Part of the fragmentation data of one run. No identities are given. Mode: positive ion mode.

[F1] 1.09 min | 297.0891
mz,intensity
75.004,12
93.077,12
99.005,15
118.937,15
146.059,15
155.027,16
159.065,32
160.070,17
161.041,12
168.978,13
170.960,14
175.086,30
176.935,19
184.040,13
186.082,22
191.025,13
201.937,14
202.110,100
203.112,35
203.921,14
217.136,15
218.141,13
224.041,13
224.086,13
235.110,15
241.021,14
272.047,13
283.074,13

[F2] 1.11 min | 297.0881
mz,intensity
137.100,10
140.091,9
140.915,13
141.026,9
146.078,12
159.029,13
159.067,13
161.046,10
167.963,11
169.012,10
171.976,11
173.082,11
176.937,11
179.050,10
179.978,11
180.908,9
182.013,11
185.954,13
187.083,12
197.024,11
200.108,11
201.101,10
202.109,100
203.113,20
217.136,24
232.038,12
232.095,9
285.050,10

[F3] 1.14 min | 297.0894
mz,intensity
68.027,8
113.073,8
135.942,9
137.055,8
138.972,9
139.992,8
146.056,10
149.020,11
160.087,9
161.038,8
161.089,8
164.982,8
166.057,9
169.017,10
175.044,8
185.076,11
187.036,8
187.079,9
191.077,8
194.007,8
202.111,100
203.036,8
203.113,25
235.000,8
236.938,11
237.131,8
238.915,9
250.921,8

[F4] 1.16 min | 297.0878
mz,intensity
107.051,10
107.086,9
114.948,9
121.030,13
123.011,15
134.943,9
137.048,10
146.059,10
157.050,10
158.926,9
161.028,9
161.081,9
172.042,9
172.956,10
184.005,9
187.086,11
188.090,9
194.976,10
201.106,10
202.109,100
202.150,13
203.107,11
206.147,9
207.985,12
217.132,9
274.040,9
279.107,10
285.063,10

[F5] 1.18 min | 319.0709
mz,intensity
127.975,19
136.920,18
149.059,10
156.978,16
164.994,13
167.002,16
168.861,18
171.995,19
182.013,13
186.965,16
188.973,19
189.003,16
189.877,24
194.934,12
197.029,14
204.966,17
206.931,22
207.022,18
213.036,18
224.090,100
225.091,20
238.893,13
242.106,12
246.058,16
272.047,17
277.905,12
282.897,14
302.984,22

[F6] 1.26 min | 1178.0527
mz,intensity
123.937,11
255.048,10
256.057,9
257.062,100
257.211,4
258.065,19
260.949,12
277.079,8
309.342,3
781.905,7
799.296,8
980.425,6
1003.295,9
1100.473,5
1126.818,9
1160.359,7

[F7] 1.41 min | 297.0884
mz,intensity
111.085,6
120.997,8
125.068,7
136.064,5
139.997,5
141.022,7
146.059,7
147.064,6
155.056,6
159.071,10
159.089,7
160.065,6
160.082,8
161.031,6
173.084,6
174.076,7
185.103,7
187.094,5
198.050,7
201.101,11
202.108,100
203.115,31
217.130,9
226.095,6
249.124,7
250.924,6
273.082,5
282.056,6

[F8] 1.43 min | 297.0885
mz,intensity
108.999,4
109.030,4
123.006,4
130.054,5
130.103,5
134.059,4
138.052,4
144.081,5
146.062,10
149.056,5
159.072,4
160.077,4
172.070,4
184.992,6
185.043,5
185.113,4
187.087,18
198.019,5
199.928,6
201.102,4
202.109,100
203.114,11
214.919,4
217.133,9
244.995,5
245.999,4
258.989,5
259.136,4

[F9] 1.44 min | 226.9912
mz,intensity
77.923,13
97.968,27
100.969,13
101.935,16
106.044,14
112.923,17
114.913,14
116.972,18
119.048,79
120.055,16
121.062,27
121.960,13
123.959,13
127.978,14
134.041,15
140.955,15
141.984,13
148.074,100
162.935,12
167.896,14
173.066,13
184.957,33
186.950,35
189.901,14
209.962,20
211.969,15
213.960,33
226.991,36

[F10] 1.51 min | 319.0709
mz,intensity
110.977,9
116.983,10
129.104,6
130.053,7
138.071,9
138.965,7
155.076,8
165.952,11
166.021,9
170.960,11
186.989,6
201.940,6
202.118,11
206.931,8
212.087,9
212.116,7
220.995,9
224.091,100
225.093,20
225.174,8
229.902,7
239.121,9
242.113,8
247.888,9
254.912,9
265.113,8
290.021,11
304.170,8

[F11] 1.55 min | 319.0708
mz,intensity
112.024,6
125.070,6
135.045,5
143.094,7
143.115,4
148.115,5
150.059,5
156.978,10
169.934,5
179.005,5
181.023,4
183.042,4
190.893,7
206.095,5
213.960,7
222.949,7
224.091,100
225.094,6
226.104,6
234.960,4
239.114,10
241.122,6
251.113,5
259.001,5
264.996,5
279.143,4
309.927,5
311.934,5

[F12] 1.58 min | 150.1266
mz,intensity
94.077,16
104.043,4
105.067,8
107.071,10
119.072,11
120.079,27
121.080,12
134.096,50
134.946,14
135.104,100
136.107,31
150.128,24

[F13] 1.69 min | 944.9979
mz,intensity
328.240,38
622.953,35
678.874,65
724.259,48
733.737,33
741.656,42
749.781,38
772.965,32
773.651,30
785.720,26
830.701,24
885.967,20
921.865,22
944.991,100

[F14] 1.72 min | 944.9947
mz,intensity
142.842,53
359.012,31
556.856,41
815.736,48
938.735,39
942.849,28
944.986,100

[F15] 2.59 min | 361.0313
mz,intensity
106.052,13
129.100,12
140.075,10
148.077,11
149.081,11
168.053,15
171.054,11
182.056,10
183.029,13
189.052,13
211.033,12
214.118,10
220.147,11
222.091,10
226.916,11
226.992,100
227.992,31
228.808,10
228.991,96
229.993,25
231.157,15
242.190,10
251.082,14
269.006,11
270.045,12
280.932,12
289.103,12
310.916,12

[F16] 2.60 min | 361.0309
mz,intensity
101.071,8
121.067,10
129.103,8
131.085,12
133.043,9
149.076,8
159.029,12
161.066,9
172.988,9
193.052,11
194.973,10
201.069,10
201.089,9
213.963,8
217.089,9
224.082,9
225.034,8
226.107,8
226.991,47
227.988,14
228.990,100
229.996,16
238.893,10
240.990,9
268.168,9
280.035,9
307.228,8
317.176,11

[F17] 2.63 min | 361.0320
mz,intensity
88.008,13
125.034,13
129.106,12
130.084,12
148.057,11
148.076,20
152.053,17
160.042,12
167.079,12
183.026,11
195.885,12
206.919,12
214.899,13
226.989,93
227.052,14
227.994,13
228.989,100
229.996,13
232.074,13
240.999,11
241.936,13
242.038,13
258.150,17
273.128,16
294.976,11
308.146,14
327.135,17
338.923,11

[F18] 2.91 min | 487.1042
mz,intensity
120.067,4
129.101,4
147.080,3
171.077,3
173.128,6
181.096,4
195.082,4
211.057,13
217.125,5
227.156,4
230.141,6
250.115,4
254.877,5
255.047,100
256.051,11
257.056,7
257.106,3
263.060,4
276.758,4
302.669,4
332.078,4
335.102,4
335.193,3
342.074,4
352.059,4
352.197,4
387.110,3
404.147,4

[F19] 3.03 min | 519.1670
mz,intensity
110.070,15
127.088,13
129.101,13
136.077,14
136.969,13
141.106,13
158.122,14
170.077,16
179.037,14
185.095,13
186.125,17
188.126,14
195.098,15
197.041,100
198.045,21
199.099,15
201.120,21
210.880,12
212.107,14
226.119,14
233.127,13
236.127,22
239.051,25
269.121,15
271.079,27
317.658,14
400.104,14
442.500,16

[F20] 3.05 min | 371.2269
mz,intensity
112.087,20
113.067,22
114.055,38
117.057,25
129.101,52
132.078,20
136.073,20
139.090,21
144.079,22
163.088,22
169.097,24
180.104,20
184.089,42
196.057,27
209.060,26
210.187,21
226.152,22
229.034,21
230.081,24
231.093,28
241.006,100
254.105,24
258.115,22
294.181,23
306.124,21
320.054,21
322.079,20
346.191,20

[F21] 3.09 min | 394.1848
mz,intensity
114.104,45
115.110,18
116.073,18
120.081,27
129.103,22
130.071,19
136.079,21
142.125,18
154.005,18
171.966,18
190.061,26
213.077,17
236.070,85
237.174,18
238.070,31
244.211,100
245.212,31
246.052,18
260.089,17
265.069,18
271.083,18
273.141,17
277.696,18
310.194,18
313.085,18
328.108,19
363.191,21
381.216,18

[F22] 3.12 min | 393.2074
mz,intensity
110.080,17
137.046,19
149.033,15
167.056,15
228.132,16
230.114,15
237.119,15
243.105,15
244.226,16
249.058,15
286.163,15
289.069,18
295.137,15
299.000,17
299.161,18
300.147,18
304.135,19
310.176,18
311.060,15
313.666,16
316.068,17
324.138,15
331.175,29
342.137,16
352.832,24
356.152,16
382.149,15
393.211,100

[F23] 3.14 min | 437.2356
mz,intensity
93.040,3
107.045,4
110.069,3
130.050,3
130.110,3
184.102,4
194.207,3
197.093,3
204.065,3
213.129,3
216.135,3
226.122,3
232.140,3
245.110,5
246.043,3
246.089,3
267.090,4
273.108,3
299.095,3
309.118,4
315.071,3
351.167,3
352.161,3
380.109,3
388.082,3
390.155,5
415.025,4
437.237,100

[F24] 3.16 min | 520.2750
mz,intensity
120.080,42
121.087,9
143.115,13
150.965,8
160.130,8
171.112,17
199.071,8
203.103,100
211.068,9
215.145,11
217.127,20
230.978,8
232.138,8
247.133,8
249.099,8
291.130,9
299.151,9
303.102,8
320.944,8
322.022,9
342.903,8
345.066,10
395.105,8
396.248,8
401.143,8
403.071,8
424.673,10
467.161,14

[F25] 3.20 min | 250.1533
mz,intensity
106.066,100
110.072,17
111.045,16
115.966,19
116.105,17
117.033,18
118.998,18
121.028,17
124.990,20
131.083,16
134.099,34
135.064,19
146.016,20
149.023,20
150.919,18
157.135,17
166.088,20
171.018,15
173.054,15
175.141,17
177.111,19
182.153,19
185.027,16
187.924,17
206.124,18
208.132,36
218.125,54
221.063,30

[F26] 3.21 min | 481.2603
mz,intensity
110.076,8
113.088,10
115.087,10
126.054,8
129.104,10
136.042,8
163.004,9
181.115,9
185.068,9
198.121,8
201.125,12
228.135,9
238.101,9
255.173,10
291.080,9
298.137,8
303.029,8
311.148,8
327.207,8
330.039,8
334.207,9
340.071,10
346.373,8
350.794,10
356.036,8
379.226,8
420.656,8
481.263,100

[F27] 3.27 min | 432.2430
mz,intensity
116.066,12
120.085,13
140.957,12
165.053,18
172.065,15
202.076,12
203.149,12
214.077,12
222.059,11
226.098,13
227.087,100
228.141,14
243.114,11
254.156,13
268.168,12
270.180,13
276.133,13
287.087,12
328.147,15
344.135,12
374.177,13
375.187,12
382.706,12
389.134,11
390.202,11
394.120,13
394.673,12
411.687,11

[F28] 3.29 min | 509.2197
mz,intensity
107.968,30
121.035,26
148.060,23
159.105,22
167.111,24
185.160,27
196.095,25
197.071,24
209.127,22
295.130,23
298.140,28
324.176,26
349.156,22
367.929,27
368.203,24
381.178,24
397.239,26
398.339,25
400.359,30
407.181,25
426.016,27
426.410,23
433.119,25
468.294,25
484.062,25
489.230,23
507.492,25
509.224,100

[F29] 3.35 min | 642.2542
mz,intensity
132.067,17
197.127,19
226.946,23
228.063,24
228.132,17
241.188,17
244.133,21
266.132,17
271.168,18
272.133,19
292.139,100
293.154,20
328.194,31
330.039,23
335.120,17
359.978,17
382.192,20
410.146,20
434.172,42
435.173,23
437.137,17
441.467,17
451.190,30
466.255,17
483.210,49
597.268,17
604.736,17
625.257,29

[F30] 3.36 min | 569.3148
mz,intensity
130.048,14
167.079,13
175.041,13
177.122,13
195.059,12
195.082,15
211.149,19
245.113,12
261.149,12
270.166,14
285.127,15
301.120,13
310.990,14
366.654,13
368.180,16
401.160,12
403.199,12
423.284,12
426.492,12
436.172,21
437.907,12
441.542,12
463.320,12
474.000,12
534.308,12
558.219,12
567.241,19
569.313,100

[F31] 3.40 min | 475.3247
mz,intensity
102.051,7
116.073,7
120.082,9
127.085,7
154.087,8
157.133,7
159.120,9
180.071,7
185.100,9
185.166,8
197.124,7
198.131,7
201.024,9
208.060,7
244.055,8
255.055,7
275.049,9
295.093,7
325.151,8
330.145,8
342.210,7
401.849,11
409.151,9
425.223,8
446.154,8
464.164,7
471.244,7
475.324,100

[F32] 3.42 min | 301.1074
mz,intensity
105.956,4
133.108,5
153.041,4
166.080,7
195.023,4
197.104,4
201.122,4
201.948,4
212.116,4
225.939,4
230.075,5
232.089,14
233.088,7
241.067,4
246.099,6
256.087,11
257.091,9
260.101,4
271.099,8
273.074,9
273.113,6
274.112,4
275.055,4
280.952,5
283.100,11
286.112,4
289.106,4
301.109,100

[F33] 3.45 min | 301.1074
mz,intensity
95.088,14
114.108,13
124.068,11
128.144,15
129.101,12
129.144,18
136.055,12
144.044,13
147.938,15
149.020,15
157.100,12
169.061,12
174.102,14
175.115,12
176.030,15
184.086,16
201.053,13
202.959,14
212.078,14
217.084,16
232.090,14
239.149,13
258.058,13
273.075,12
273.112,14
285.094,11
286.102,17
301.108,100

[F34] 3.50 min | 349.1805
mz,intensity
111.039,16
116.070,18
125.023,21
137.112,18
141.066,18
157.127,22
168.067,20
185.165,20
186.079,26
203.144,17
208.123,17
226.074,16
227.144,24
230.117,19
240.987,18
243.043,20
245.048,16
247.065,17
254.102,17
255.055,18
267.120,16
275.188,16
295.090,16
302.953,20
328.115,17
337.145,19
341.188,22
349.182,100

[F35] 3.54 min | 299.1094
mz,intensity
119.090,22
131.047,24
140.004,29
145.058,25
154.015,26
162.101,23
164.931,23
166.021,24
169.097,27
174.108,23
182.163,24
185.041,23
200.041,26
201.081,26
202.112,22
216.059,30
223.996,23
224.080,26
225.121,25
232.083,23
232.951,26
242.138,27
257.007,25
272.083,100
273.122,29
274.053,28
278.220,28
286.106,23

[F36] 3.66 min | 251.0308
mz,intensity
94.076,19
97.993,20
99.987,32
103.056,26
107.053,25
110.040,22
117.070,30
118.077,20
141.073,36
143.035,19
148.113,47
158.004,22
166.015,19
166.948,20
171.030,19
182.030,19
188.045,100
189.043,82
196.982,20
203.060,20
214.953,27
219.990,29
220.990,42
224.085,22
229.012,22
230.005,21
236.083,23
245.021,32

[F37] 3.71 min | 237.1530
mz,intensity
109.105,12
115.053,25
116.975,13
117.071,11
118.015,11
136.113,12
137.118,14
143.088,13
151.036,13
152.950,12
157.108,11
163.024,13
170.958,13
181.104,12
183.080,14
184.024,11
189.074,13
190.907,14
199.108,12
201.041,12
202.160,11
207.134,23
213.079,11
213.937,14
216.097,12
220.135,22
228.141,11
237.156,100

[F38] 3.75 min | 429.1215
mz,intensity
120.084,8
133.050,7
149.061,7
160.086,14
170.128,9
177.074,8
180.082,7
182.147,7
187.109,17
188.118,65
188.913,7
189.125,23
225.073,7
232.991,9
255.061,10
266.086,7
283.134,7
302.925,8
305.164,8
307.117,7
334.181,8
348.129,10
348.204,11
382.056,9
414.107,7
427.126,55
427.181,8
429.118,100

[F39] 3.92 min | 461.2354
mz,intensity
120.079,14
137.065,15
148.072,15
149.013,15
165.087,20
171.031,18
202.011,17
209.049,15
212.090,14
219.934,16
226.095,15
227.081,14
238.952,16
252.965,18
265.198,20
274.145,16
287.019,16
297.010,15
302.119,20
323.159,16
332.132,15
369.013,17
370.104,15
381.057,16
393.203,14
403.307,14
448.077,15
461.234,100

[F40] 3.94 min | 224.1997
mz,intensity
101.950,31
109.030,14
111.080,12
116.928,12
116.969,13
119.083,11
119.958,13
123.120,14
125.117,12
129.020,13
139.050,13
141.047,15
151.940,13
154.947,13
159.024,12
161.155,18
167.105,13
169.144,15
179.133,12
185.062,14
192.011,13
196.125,13
196.170,13
198.911,12
208.204,12
210.193,26
215.195,15
224.202,100

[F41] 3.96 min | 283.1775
mz,intensity
100.089,14
105.073,14
119.083,13
121.065,13
130.085,17
133.101,14
134.109,15
142.023,17
149.068,14
149.135,13
151.081,28
156.087,17
162.091,15
163.085,26
168.095,15
171.010,20
171.080,14
173.072,18
176.078,16
178.939,13
182.102,13
198.911,16
213.144,15
217.166,14
250.953,16
255.187,21
261.069,17
283.181,100

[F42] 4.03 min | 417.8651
mz,intensity
102.052,27
109.099,23
120.079,47
127.030,32
138.132,28
140.073,24
173.083,24
174.089,25
218.085,34
239.052,26
249.018,25
261.172,28
291.898,75
292.913,26
293.158,23
293.894,25
303.099,24
310.233,23
318.823,29
326.218,34
355.792,100
357.784,55
359.780,64
370.808,49
372.811,25
402.209,31
411.179,27
416.329,37

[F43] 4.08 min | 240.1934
mz,intensity
123.077,13
127.092,16
134.997,13
135.054,18
149.015,14
150.094,15
155.957,18
166.144,17
168.913,15
169.048,15
169.146,14
171.028,17
173.048,15
176.900,13
177.074,14
178.965,14
180.157,17
187.172,22
192.044,14
194.190,54
199.099,16
204.929,16
206.187,17
208.055,16
208.188,100
222.181,35
225.115,14
240.192,22

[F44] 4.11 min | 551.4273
mz,intensity
117.952,4
127.029,3
133.967,4
155.106,5
159.092,3
182.128,3
183.094,4
251.135,3
279.160,4
303.199,5
322.179,3
326.114,4
331.125,3
348.149,4
353.143,4
387.357,4
395.310,3
395.484,4
401.116,5
412.855,3
432.319,3
437.208,4
443.345,4
461.193,3
485.425,4
509.419,16
510.423,16
551.433,100

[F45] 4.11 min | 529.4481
mz,intensity
95.045,14
116.075,12
155.057,13
164.143,72
169.133,12
189.118,13
193.098,16
195.134,12
210.184,16
212.209,13
293.134,17
304.245,18
310.295,15
328.115,13
359.299,12
396.410,17
402.307,28
403.315,14
430.381,20
431.248,12
449.726,14
485.425,18
487.438,35
488.191,14
490.181,17
509.310,13
527.424,13
529.446,100

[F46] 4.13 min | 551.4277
mz,intensity
129.104,4
135.967,5
135.997,5
136.058,5
167.976,5
176.091,4
182.123,4
246.146,5
273.165,4
284.127,5
345.092,5
352.941,6
358.952,5
362.141,4
414.969,4
416.807,5
419.208,5
419.876,4
435.238,4
442.494,5
449.279,5
467.381,5
492.205,5
496.285,5
498.184,4
509.417,13
510.433,8
551.430,100

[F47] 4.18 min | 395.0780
mz,intensity
91.056,9
105.032,8
118.071,9
121.069,13
130.068,21
131.074,23
135.078,26
139.048,9
145.051,8
147.068,51
150.086,8
160.078,50
161.059,10
161.083,14
162.091,100
163.094,31
192.101,13
197.972,11
209.981,9
225.005,9
226.006,8
228.045,9
243.987,10
290.150,9
308.993,10
349.800,8
357.235,8
393.223,9

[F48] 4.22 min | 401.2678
mz,intensity
128.099,10
137.095,10
158.057,14
171.092,15
179.146,15
205.077,10
205.097,15
211.152,12
212.108,12
215.019,17
223.032,11
225.049,16
236.121,10
247.055,12
247.102,12
247.916,12
254.109,20
255.936,15
258.125,11
259.871,13
261.983,10
263.958,16
286.126,17
297.124,11
302.177,15
320.218,12
362.206,13
401.270,100

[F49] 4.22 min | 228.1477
mz,intensity
111.030,14
112.108,8
136.090,11
137.102,10
140.891,10
143.085,22
155.052,12
156.136,9
162.974,12
163.007,9
163.907,10
165.138,8
166.096,11
180.957,11
181.107,9
183.113,9
195.037,14
197.175,10
201.140,12
206.093,10
207.130,15
210.135,9
216.085,10
220.091,9
221.057,9
222.109,12
226.159,24
228.149,100

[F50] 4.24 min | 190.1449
mz,intensity
92.046,8
94.067,8
98.957,7
104.953,6
105.002,6
106.050,6
107.053,6
108.068,75
121.076,78
122.079,7
123.084,6
131.056,6
131.085,6
132.068,100
133.072,18
134.078,6
134.096,6
137.060,7
145.076,79
146.080,17
146.972,6
149.059,8
159.092,14
164.130,7
176.073,6
177.139,6
185.057,13
190.145,65

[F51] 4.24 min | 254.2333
mz,intensity
98.099,41
107.082,12
115.962,14
117.037,14
117.996,20
121.063,13
127.098,100
141.135,15
142.159,20
147.965,12
151.014,13
154.156,12
156.141,13
157.972,12
167.085,24
168.174,27
177.093,17
182.188,13
183.148,44
184.152,13
185.130,12
186.071,14
188.112,14
189.091,12
202.880,12
210.187,12
214.024,12
252.196,12

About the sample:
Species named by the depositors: Scleractinia
MS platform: maXis
Preparation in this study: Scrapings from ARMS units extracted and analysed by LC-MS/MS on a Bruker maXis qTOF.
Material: ARMS unit scrapings
Setting: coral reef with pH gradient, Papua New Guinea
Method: maXis qTOF LC-MS
Title: Papua New Guinea pH gradient ARMS
